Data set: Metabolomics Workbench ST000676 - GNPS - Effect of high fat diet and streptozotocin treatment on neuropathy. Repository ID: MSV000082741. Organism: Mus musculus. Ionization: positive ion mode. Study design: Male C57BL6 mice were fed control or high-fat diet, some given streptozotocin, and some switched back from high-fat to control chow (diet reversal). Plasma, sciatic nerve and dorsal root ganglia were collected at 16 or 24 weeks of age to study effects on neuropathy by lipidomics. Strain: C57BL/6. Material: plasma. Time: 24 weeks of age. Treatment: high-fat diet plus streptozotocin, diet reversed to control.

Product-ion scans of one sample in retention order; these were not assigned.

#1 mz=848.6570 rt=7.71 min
184.073 13
790.637 62
848.662 100

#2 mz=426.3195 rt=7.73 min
162.947 13
184.073 4
222.007 1
222.025 4
264.267 10
264.284 1
404.320 3
417.319 15
417.356 3
426.321 100

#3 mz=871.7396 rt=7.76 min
184.073 12
813.689 100
871.742 23

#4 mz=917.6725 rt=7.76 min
652.595 4
776.595 13
816.649 10
835.670 85
917.675 100

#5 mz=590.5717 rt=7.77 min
89.060 2
133.085 4
151.094 2
177.108 1
195.121 20
377.331 1
377.345 1
391.337 1
391.348 1
391.359 1
447.240 1
549.441 1
573.410 3
590.567 100

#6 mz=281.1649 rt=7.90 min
121.029 3
122.034 2
123.033 3
149.023 56
150.026 80
151.028 100
205.086 4
206.090 9
207.091 21
281.165 19

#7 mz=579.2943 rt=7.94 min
301.141 100
579.291 21

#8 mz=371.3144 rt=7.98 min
55.058 7
59.062 43
59.077 10
102.093 7
111.047 7
128.946 8
129.053 25
147.067 11
164.951 14
166.949 37
266.982 14
268.976 100
353.264 17
371.311 34

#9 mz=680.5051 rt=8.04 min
439.204 3
495.265 16
551.330 19
607.394 26
663.456 100

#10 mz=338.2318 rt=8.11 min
59.062 100
60.065 25
60.081 19
84.081 4
88.114 4
149.021 3
321.322 6

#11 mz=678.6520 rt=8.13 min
59.062 8
291.231 2
309.282 2
580.513 2
580.538 19
580.577 3
584.596 2
602.582 1
617.184 2
618.186 9
620.596 2
661.447 5
661.480 4
678.648 100

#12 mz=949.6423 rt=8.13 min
163.112 1
199.075 2
219.173 24
255.138 8
311.201 8
658.374 1
708.371 1
714.439 2
764.436 6
820.495 12
876.545 27
932.619 19
946.652 1
949.645 100

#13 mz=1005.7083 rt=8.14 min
199.075 1
219.173 11
255.137 8
311.201 16
367.262 3
423.326 4
714.450 2
764.436 2
820.493 7
876.544 22
932.620 30
988.661 2
988.713 1
1005.709 100

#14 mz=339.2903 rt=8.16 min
59.063 19
60.061 3
60.081 4
61.088 6
98.974 7
114.958 4
127.088 5
149.025 3
174.939 5
219.010 4
256.967 8
265.254 3
280.164 4
339.293 100

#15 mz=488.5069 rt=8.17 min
89.057 5
107.071 33
209.070 2
275.249 2
289.281 18
303.283 13
428.342 4
428.362 3
471.468 11
471.482 7
488.506 100

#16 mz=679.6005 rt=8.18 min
59.063 100
128.957 6
369.350 8
581.519 7
581.544 21
602.608 14
618.165 11
618.193 11
619.190 32
662.441 29
663.449 18

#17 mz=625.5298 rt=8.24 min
59.063 10
222.089 1
257.112 7
281.047 1
295.092 1
301.141 1
302.133 2
347.311 1
370.123 3
412.041 3
608.220 2
625.529 100

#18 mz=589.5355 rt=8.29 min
59.062 15
221.115 4
244.214 1
311.148 2
311.245 1
369.354 7
370.354 21
413.274 1
529.312 1
571.554 1
572.473 1
572.498 2
587.642 1
589.531 100

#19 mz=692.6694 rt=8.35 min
59.062 2
301.142 31
302.146 20
413.265 67
414.270 100
692.672 31

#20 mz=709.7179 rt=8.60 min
59.062 2
88.112 25
264.269 5
317.118 2
431.255 6
594.524 14
594.576 5
594.602 2
604.592 6
604.621 6
622.620 6
632.627 4
692.490 4
709.717 100

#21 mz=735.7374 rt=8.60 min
88.112 14
184.073 2
184.085 1
262.250 1
264.267 1
282.281 1
339.292 1
351.226 1
610.256 4
630.595 1
630.623 8
648.639 5
700.644 1
735.733 100

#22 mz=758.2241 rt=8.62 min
147.065 1
184.072 2
207.032 1
221.085 3
281.051 13
295.104 1
326.970 1
341.020 5
355.071 4
415.039 4
429.090 7
503.109 12
755.807 1
758.227 100

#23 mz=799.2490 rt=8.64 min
59.062 5
149.022 4
167.033 2
184.073 1
279.161 1
391.286 11
392.289 11
409.301 1
521.482 1
687.501 1
737.418 2
737.450 2
755.459 1
799.254 100

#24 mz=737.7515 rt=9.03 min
88.112 17
179.000 3
264.266 3
431.285 3
432.286 5
450.293 2
579.540 19
632.637 13
650.639 4
650.670 3
702.586 27
720.522 7
720.591 8
737.754 100

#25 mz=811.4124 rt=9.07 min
184.073 3
693.350 1
709.382 30
811.409 100

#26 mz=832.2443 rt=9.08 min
184.071 1
221.083 3
266.998 1
281.051 6
295.105 1
341.015 1
355.069 19
415.038 2
429.091 3
503.108 3
577.127 2
773.511 1
815.211 1
832.245 100

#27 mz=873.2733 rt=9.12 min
59.062 4
184.073 2
268.979 3
616.170 1
717.390 1
769.169 1
771.250 2
786.606 13
813.335 1
813.419 1
813.459 1
813.503 1
813.585 1
873.273 100

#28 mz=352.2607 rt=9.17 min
74.097 100
279.092 3

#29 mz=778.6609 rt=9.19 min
221.047 12
237.041 4
461.295 4
473.330 22
489.329 3
491.339 5
617.178 4
701.580 3
725.613 8
731.593 3
743.625 89
760.657 3
761.637 16
778.659 100

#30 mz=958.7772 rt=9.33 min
301.141 27
680.623 100
958.778 31

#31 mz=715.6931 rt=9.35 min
59.061 12
165.095 3
369.356 11
370.346 7
370.369 2
445.199 8
600.521 4
617.530 1
655.477 3
715.684 100

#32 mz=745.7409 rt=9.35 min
59.061 2
88.078 3
88.113 34
641.642 1
679.633 1
680.621 1
685.628 2
687.553 1
743.222 1
743.319 1
743.359 1
745.742 100

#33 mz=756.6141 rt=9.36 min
184.073 1
337.243 11
355.256 1
397.300 2
416.298 1
696.587 23
715.461 1
754.186 1
756.608 100

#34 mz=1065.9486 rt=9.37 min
149.023 8
261.149 3
279.159 4
310.309 5
360.352 4
391.285 100
408.315 4
640.630 61
641.589 6
658.641 5
675.669 40
1048.853 4
1048.885 6
1065.939 59

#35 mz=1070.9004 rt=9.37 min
413.268 65
663.454 2
680.623 73
1070.906 100

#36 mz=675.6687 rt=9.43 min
360.353 14
640.631 100
658.642 3
675.667 13

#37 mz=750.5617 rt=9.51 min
88.112 12
479.412 1
493.427 1
507.446 1
617.184 1
715.595 1
748.156 1
750.559 100

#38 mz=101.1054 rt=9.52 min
55.056 7
56.066 1
59.062 40
59.083 2
60.046 44
60.082 5
60.973 1
84.077 1
101.106 100

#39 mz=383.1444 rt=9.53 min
301.140 100
383.147 12

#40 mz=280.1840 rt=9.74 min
121.028 4
122.031 4
149.023 100
150.026 97
205.085 6
206.089 16

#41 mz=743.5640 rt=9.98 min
275.124 5
507.387 6
518.399 6
547.405 15
557.417 10
558.452 17
563.415 4
587.448 24
598.474 9
603.426 7
643.465 30
669.568 9
697.562 15
743.562 100

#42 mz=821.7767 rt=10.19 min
521.458 20
522.462 35
523.474 11
524.477 21
547.475 38
548.478 78
549.489 52
550.493 100
575.505 23
576.509 52
577.518 7
578.523 16
604.540 4
804.712 8

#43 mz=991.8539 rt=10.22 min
88.113 14
355.074 13
357.083 7
371.101 15
372.107 7
373.214 15
430.089 7
687.524 8
851.715 100
878.715 10
931.693 14
932.675 9
953.693 7
974.685 8

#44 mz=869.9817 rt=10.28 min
571.474 37
588.602 37
599.506 68
603.526 15
782.558 100
782.594 64
811.615 26

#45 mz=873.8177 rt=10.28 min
573.488 61
574.492 87
575.503 78
576.506 100
577.520 29
578.522 48
599.504 60
600.507 90
601.520 53
602.522 84
604.539 9
838.739 18
856.749 100
870.989 9

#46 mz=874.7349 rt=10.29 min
573.489 23
574.493 64
575.498 91
576.508 92
577.512 100
578.523 30
579.527 30
599.506 19
600.508 65
601.513 87
602.523 53
603.527 63
839.741 14
857.753 87

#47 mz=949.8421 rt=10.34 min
311.237 11
339.290 12
340.293 7
601.520 18
602.524 29
603.535 78
604.538 100
626.521 6
628.538 8
649.520 39
650.523 66
652.539 8
932.781 58
946.771 8

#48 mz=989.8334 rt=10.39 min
59.062 4
904.751 4
929.721 28
930.712 2
931.773 3
989.832 100

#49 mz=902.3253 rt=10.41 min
578.519 9
579.525 11
580.531 9
597.863 49
601.514 38
602.520 81
603.526 43
604.538 35
605.542 12
613.896 23
628.535 5
884.781 14
885.788 7
902.328 100

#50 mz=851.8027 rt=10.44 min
549.489 7
550.489 31
551.496 59
552.500 50
553.511 14
554.517 12
575.508 7
576.510 44
577.513 88
578.519 100
579.527 60
580.532 48
605.547 7
834.757 8

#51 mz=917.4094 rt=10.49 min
610.878 2
610.931 2
611.881 30
612.885 100
613.891 80
614.897 22
615.898 2
914.419 5

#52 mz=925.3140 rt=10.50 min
295.241 1
313.253 3
339.289 2
577.519 36
578.523 21
603.535 7
604.537 5
625.517 8
626.521 6
651.539 8
652.538 6
907.773 5
908.784 7
925.318 100

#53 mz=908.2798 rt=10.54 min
603.835 6
604.839 5
605.844 8
606.848 8
607.858 8
608.859 7
609.872 6
610.862 3
623.505 5
624.504 5
625.503 5
651.534 3
905.758 14
908.292 100

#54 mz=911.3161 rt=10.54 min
605.834 1
605.869 1
606.851 14
607.853 20
608.853 21
609.867 13
610.873 11
611.883 7
612.886 5
613.899 1
628.551 1
908.413 1
908.737 1
911.312 100

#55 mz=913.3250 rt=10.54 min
591.529 1
607.856 2
608.861 21
609.868 23
610.874 21
611.880 14
612.883 9
613.519 1
613.893 4
630.619 1
894.872 1
913.326 100

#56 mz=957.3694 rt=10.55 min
59.061 4
674.514 5
675.519 3
957.363 100

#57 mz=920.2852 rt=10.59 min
88.113 8
613.897 29
614.895 85
615.898 100
616.907 2
637.522 2
639.535 3
903.338 5
903.385 4
920.274 37

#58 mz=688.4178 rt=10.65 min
147.118 4
149.023 2
149.131 3
150.021 2
167.038 3
219.220 3
277.215 2
281.163 2
295.221 2
309.244 3
369.350 100
391.272 5
392.268 4
393.278 12

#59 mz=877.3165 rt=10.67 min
265.253 4
575.507 2
577.521 100
578.525 48
603.537 73
604.542 38
859.782 3
860.783 4

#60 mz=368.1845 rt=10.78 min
88.112 100
89.116 41
90.117 5
101.059 3
102.089 3
161.125 3
229.195 2
243.216 3
323.313 12
351.227 3

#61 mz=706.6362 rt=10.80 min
247.247 2
369.356 4
383.368 41
384.373 100
385.376 73
591.493 2
647.559 3
689.507 2
689.649 4
706.644 91

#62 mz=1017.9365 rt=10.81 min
369.353 40
647.590 1
649.591 1
737.689 1
935.803 2
959.812 5
1017.940 100

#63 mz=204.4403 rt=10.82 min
85.946 10
102.970 7
103.132 6
103.956 9
123.081 16
127.956 55
144.032 6
149.022 10
151.076 13
169.087 23
169.965 100
186.992 73
187.096 19
187.975 6

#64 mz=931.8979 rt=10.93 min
576.509 5
601.519 7
602.525 14
603.538 38
604.541 62
606.553 8
629.554 5
630.555 10
631.568 59
632.572 100
633.584 8
634.588 19
658.588 8
914.828 18

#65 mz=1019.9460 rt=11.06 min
369.352 37
651.610 2
731.667 1
737.702 3
937.825 28
1019.956 100

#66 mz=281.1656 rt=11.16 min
121.027 4
122.031 4
123.031 4
149.023 53
150.026 88
151.028 100
205.085 4
206.088 9
207.090 20
281.165 28

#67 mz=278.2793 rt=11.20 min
98.975 6
121.029 4
149.023 100
158.014 12
159.011 2
205.085 15

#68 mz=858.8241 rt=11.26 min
559.545 18
561.562 25
563.580 5
585.549 2
585.572 2
587.582 2
738.568 1
775.537 1
798.496 1
798.591 1
798.839 1
841.796 6
841.846 1
858.820 100

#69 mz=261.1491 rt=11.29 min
98.971 100
98.978 16
99.980 29
131.080 9
139.995 68
140.994 39
158.998 41
160.043 10
200.064 23
201.018 12
201.067 46
244.191 38

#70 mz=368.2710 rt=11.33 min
88.111 100
89.115 48
90.118 9
199.965 4
281.102 4
302.168 4
323.311 6
368.268 52

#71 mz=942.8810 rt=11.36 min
369.350 1
601.518 2
615.576 2
619.586 2
619.610 3
627.549 2
641.585 1
643.605 12
645.619 21
647.635 9
669.622 2
925.853 5
925.880 5
942.873 100

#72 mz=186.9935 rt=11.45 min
85.946 3
88.021 4
104.992 100
113.976 2
123.082 3
127.955 11
145.095 6
145.963 4
151.071 3
169.090 2
169.967 14
172.104 2
186.995 56

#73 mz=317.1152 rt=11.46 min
88.113 3
102.090 2
128.953 3
229.044 2
246.220 2
248.965 1
256.962 10
257.116 2
258.253 3
282.256 1
299.161 3
300.160 2
300.260 1
317.117 100

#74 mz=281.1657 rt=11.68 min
121.028 3
122.031 3
123.033 3
149.022 57
150.025 82
151.027 100
205.085 4
206.088 8
207.091 18
281.164 25

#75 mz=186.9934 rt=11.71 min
85.946 3
88.019 2
88.115 2
104.992 100
127.956 9
128.949 2
145.097 6
145.960 3
151.077 3
168.978 2
169.090 2
169.966 16
186.992 55

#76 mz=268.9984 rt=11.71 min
104.993 60
128.957 4
147.002 5
164.931 5
164.956 10
166.951 100
184.956 3
186.994 75
194.955 10
211.001 17
211.018 4
251.194 4
251.969 29
252.190 6

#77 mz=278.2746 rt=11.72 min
98.975 5
121.028 3
149.022 100
158.012 11
205.086 19

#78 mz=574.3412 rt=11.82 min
149.023 41
205.085 35
279.159 100
296.186 4
574.340 6

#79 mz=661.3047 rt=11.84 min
301.141 100
383.146 27
383.327 2
579.293 13
661.298 11

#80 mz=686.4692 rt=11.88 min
149.022 25
167.034 6
205.085 7
261.149 3
279.159 31
391.283 100
408.315 4

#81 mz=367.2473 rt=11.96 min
88.113 100
89.116 35

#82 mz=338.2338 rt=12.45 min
59.062 100
60.065 16
60.083 37
88.112 7
149.023 10
195.006 3
205.085 4
256.265 4
279.159 9
303.310 4
321.254 3
321.316 9

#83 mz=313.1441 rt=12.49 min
91.054 72
104.992 2
105.028 20
149.022 100
187.031 9
195.006 3
205.086 30
226.987 13
230.938 3
239.071 5
244.952 4
269.035 40
296.195 3
313.144 66

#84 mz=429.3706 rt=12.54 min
102.127 3
163.109 2
163.117 2
165.090 12
383.332 4
429.373 100
